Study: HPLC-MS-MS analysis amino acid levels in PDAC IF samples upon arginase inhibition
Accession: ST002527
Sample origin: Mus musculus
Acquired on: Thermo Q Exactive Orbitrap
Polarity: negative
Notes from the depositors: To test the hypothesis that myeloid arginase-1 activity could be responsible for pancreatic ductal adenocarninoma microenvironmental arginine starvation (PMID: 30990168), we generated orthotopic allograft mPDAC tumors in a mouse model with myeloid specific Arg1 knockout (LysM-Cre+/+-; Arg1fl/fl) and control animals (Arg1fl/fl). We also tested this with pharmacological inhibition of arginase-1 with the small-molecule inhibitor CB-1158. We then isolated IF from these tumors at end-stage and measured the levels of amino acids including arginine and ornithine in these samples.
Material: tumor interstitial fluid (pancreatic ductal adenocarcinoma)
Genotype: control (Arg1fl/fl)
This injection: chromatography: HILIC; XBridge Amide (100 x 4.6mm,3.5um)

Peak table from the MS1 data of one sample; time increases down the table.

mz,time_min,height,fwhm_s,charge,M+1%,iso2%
161.082,6.46,8.9e4,13,-,-,-
277.020,6.46,7.6e4,11,-,-,-
210.973,6.46,6.4e4,30,-,-,-
180.034,6.46,6.4e4,6,-,-,-
146.986,6.46,6.3e4,14,-,-,-
250.982,6.46,5.9e4,8,-,-,-
241.012,6.46,5.6e4,11,-,-,-
196.995,6.46,5.4e4,11,-,-,-
136.863,6.46,5.1e4,23,-,-,-
417.119,6.46,4.4e4,6,-,-,-
105.960,6.46,3.1e4,56,-,-,-
149.028,6.48,5.7e5,8,-,-,-
208.935,6.48,2.3e5,13,-,-,-
71.050,6.48,2.1e5,8,-,-,-
154.045,6.48,1.8e5,8,-,-,-
172.958,6.48,1.8e5,13,-,-,-
143.071,6.48,1.3e5,46,-,-,-
377.114,6.48,1.2e5,7,-,-,-
225.028,6.48,1.1e5,10,-,-,-
346.115,6.48,1.0e5,10,-,-,-
210.932,6.48,9.8e4,13,-,-,-
175.001,6.48,6.4e4,20,-,-,-
232.925,6.48,5.0e4,10,-,-,-
160.044,6.48,4.9e4,7,-,-,-
191.115,6.48,4.9e4,7,-,-,-
161.009,6.48,4.2e4,8,-,-,-
243.009,6.48,4.0e4,9,-,-,-
180.088,6.48,3.1e4,43,-,-,-
232.979,6.48,2.8e4,6,-,-,-
309.083,6.51,4.1e5,10,1,10,-
261.134,6.51,3.3e5,9,1,15,-
90.019,6.51,2.8e5,4,-,-,-
348.040,6.51,2.0e5,23,-,-,-
159.066,6.51,1.7e5,10,-,-,-
208.994,6.51,1.7e5,37,-,-,-
174.041,6.51,1.5e5,17,-,-,-
84.009,6.51,1.2e5,21,-,-,-
87.017,6.51,1.2e5,10,-,-,-
352.047,6.51,1.0e5,23,-,-,-
220.065,6.51,1.0e5,9,-,-,-
309.171,6.51,9.8e4,9,-,-,-
154.015,6.51,8.6e4,32,-,-,-
103.004,6.51,7.9e4,20,-,-,-
308.099,6.51,7.8e4,7,-,-,-
227.025,6.51,4.3e4,10,-,-,-
208.951,6.51,4.1e4,31,-,-,-
97.066,6.51,3.7e4,7,-,-,-
94.991,6.51,3.1e4,11,-,-,-
352.068,6.53,4.3e5,9,1,15,-
122.976,6.53,2.8e5,14,-,-,-
125.024,6.53,2.4e5,9,-,-,-
257.176,6.53,2.4e5,9,-,-,-
260.041,6.53,2.3e5,11,-,-,-
130.957,6.53,1.8e5,11,-,-,-
167.878,6.53,1.7e5,29,-,-,-
225.044,6.53,1.7e5,9,-,-,-
134.061,6.53,1.6e5,9,-,-,-
169.878,6.53,1.3e5,24,-,-,-
130.033,6.53,1.1e5,7,-,-,-
182.997,6.53,1.1e5,7,-,-,-
293.054,6.53,1.1e5,9,-,-,-
124.999,6.53,6.3e4,16,-,-,-
188.020,6.53,5.9e4,16,-,-,-
237.025,6.53,5.7e4,7,-,-,-
281.089,6.53,5.2e4,6,-,-,-
166.984,6.53,3.0e4,19,-,-,-
123.902,6.55,6.6e5,31,-,-,-
197.007,6.55,6.2e5,9,-,-,-
158.082,6.55,4.8e5,10,-,-,-
212.981,6.55,3.6e5,9,-,-,-
184.986,6.55,3.3e5,14,-,-,-
370.078,6.55,3.3e5,9,1,17,-
160.941,6.55,3.2e5,9,-,-,-
174.023,6.55,2.7e5,10,-,-,-
165.019,6.55,2.3e5,9,-,-,-
146.965,6.55,1.4e5,11,-,-,-
244.998,6.55,1.3e5,14,-,-,-
203.093,6.55,1.1e5,9,-,-,-
127.897,6.55,1.0e5,27,-,-,-
162.938,6.55,9.8e4,10,-,-,-
345.094,6.55,8.9e4,6,-,-,-
307.067,6.55,8.1e4,11,-,-,-
65.258,6.55,6.9e4,11,-,-,-
257.078,6.55,6.8e4,7,-,-,-
119.046,6.55,6.1e4,9,-,-,-
272.992,6.55,4.7e4,7,-,-,-
200.020,6.58,6.5e5,17,-,-,-
169.012,6.58,4.5e5,16,-,-,-
144.967,6.58,3.9e5,11,-,-,-
279.053,6.58,3.5e5,10,1,23,-
188.093,6.58,2.4e5,7,-,-,-
143.005,6.58,2.1e5,17,-,-,-
288.036,6.58,2.1e5,16,-,-,-
172.025,6.58,1.9e5,26,-,-,-
279.049,6.58,1.4e5,9,-,-,-
143.003,6.58,1.3e5,19,-,-,-
173.016,6.58,1.3e5,14,-,-,-
229.003,6.58,1.1e5,19,-,-,-
297.047,6.58,1.1e5,10,-,-,-
127.004,6.58,9.8e4,20,-,-,-
115.076,6.58,8.6e4,13,-,-,-
279.161,6.58,6.3e4,9,-,-,-
232.046,6.58,5.6e4,24,-,-,-
206.067,6.58,4.8e4,23,-,-,-
235.973,6.58,4.5e4,46,-,-,-
173.248,6.58,4.3e4,14,-,-,-
209.303,6.58,4.2e4,23,-,-,-
142.979,6.58,4.1e4,12,-,-,-
327.233,6.58,3.0e4,11,-,-,-
73.030,6.60,5.9e5,196,-,-,-
366.051,6.60,2.0e5,17,-,-,-
87.045,6.60,1.4e5,16,-,-,-
156.912,6.60,1.3e5,201,-,-,-
177.023,6.60,1.1e5,9,-,-,-
218.031,6.60,1.0e5,11,-,-,-
364.071,6.60,7.6e4,10,-,-,-
60.019,6.60,6.5e4,13,-,-,-
69.761,6.60,6.3e4,9,-,-,-
209.066,6.60,6.2e4,14,-,-,-
92.048,6.60,5.0e4,62,-,-,-
306.047,6.60,4.4e4,7,-,-,-
221.030,6.60,4.1e4,12,-,-,-
99.035,6.60,4.0e4,7,-,-,-
67.019,6.60,3.8e4,12,-,-,-
156.005,6.60,3.5e4,17,-,-,-
124.988,6.63,6.9e5,14,-,-,-
383.047,6.63,6.6e5,13,1,16,-
83.014,6.63,6.0e5,16,-,-,-
208.976,6.63,2.1e5,36,-,-,-
208.978,6.63,2.0e5,27,-,-,-
382.082,6.63,1.7e5,10,-,-,-
156.030,6.63,1.4e5,30,-,-,-
325.078,6.63,1.3e5,9,-,-,-
237.994,6.63,1.1e5,17,-,-,-
292.031,6.63,1.0e5,16,-,-,-
116.935,6.63,9.3e4,29,-,-,-
140.983,6.63,7.4e4,10,-,-,-
255.161,6.63,7.0e4,14,-,-,-
298.981,6.63,6.8e4,9,-,-,-
227.033,6.63,6.5e4,14,-,-,-
94.030,6.63,6.4e4,20,-,-,-
68.998,6.63,6.2e4,20,-,-,-
224.981,6.63,6.1e4,6,-,-,-
283.007,6.63,5.4e4,9,-,-,-
352.990,6.63,5.3e4,13,-,-,-
203.023,6.63,5.1e4,43,-,-,-
368.964,6.63,5.0e4,12,-,-,-
226.971,6.63,4.8e4,13,-,-,-
273.023,6.63,4.2e4,12,-,-,-
154.058,6.63,4.1e4,42,-,-,-
192.040,6.63,3.5e4,9,-,-,-
127.077,6.63,2.7e4,12,-,-,-
190.054,6.65,5.2e5,12,-,-,-
235.997,6.65,2.7e5,14,-,-,-
114.936,6.65,2.1e5,30,-,-,-
175.025,6.65,1.9e5,17,-,-,-
142.993,6.65,1.9e5,22,-,-,-
158.119,6.65,1.4e5,9,-,-,-
226.904,6.65,1.3e5,13,-,-,-
156.997,6.65,9.2e4,23,-,-,-
142.952,6.65,8.6e4,17,-,-,-
373.078,6.65,6.5e4,9,-,-,-
60.993,6.65,5.2e4,13,-,-,-
226.957,6.65,5.2e4,17,-,-,-
355.068,6.65,5.2e4,9,-,-,-
112.004,6.65,4.8e4,24,-,-,-
165.092,6.65,4.6e4,16,-,-,-
98.001,6.65,4.5e4,6,-,-,-
228.018,6.65,4.3e4,12,-,-,-
228.900,6.65,3.9e4,10,-,-,-
96.993,6.65,3.8e4,10,-,-,-
138.093,6.65,3.5e4,13,-,-,-
330.998,6.65,3.5e4,7,-,-,-
165.041,6.65,3.1e4,12,-,-,-
102.020,6.67,5.8e5,16,-,-,-
196.986,6.67,2.9e5,13,-,-,-
251.041,6.67,2.6e5,14,-,-,-
181.051,6.67,2.2e5,13,-,-,-
270.986,6.67,2.1e5,13,-,-,-
218.006,6.67,1.7e5,47,1,21,-
130.015,6.67,1.5e5,26,-,-,-
255.012,6.67,1.5e5,14,-,-,-
181.012,6.67,1.2e5,10,-,-,-
137.025,6.67,1.1e5,22,-,-,-
208.905,6.67,7.3e4,29,-,-,-
172.942,6.67,6.8e4,13,-,-,-
116.025,6.67,5.4e4,23,-,-,-
142.991,6.67,4.9e4,17,-,-,-
143.018,6.67,4.9e4,17,-,-,-
171.874,6.67,4.7e4,27,-,-,-
209.020,6.67,4.6e4,33,-,-,-
193.072,6.67,4.0e4,20,-,-,-
95.025,6.67,3.5e4,23,-,-,-
185.118,6.67,2.7e4,13,-,-,-
364.052,6.70,5.6e5,13,1,13,-
125.900,6.70,2.4e5,30,-,-,-
382.063,6.70,2.1e5,14,-,-,-
135.045,6.70,2.0e5,20,-,-,-
250.057,6.70,1.5e5,13,-,-,-
204.101,6.70,1.5e5,9,-,-,-
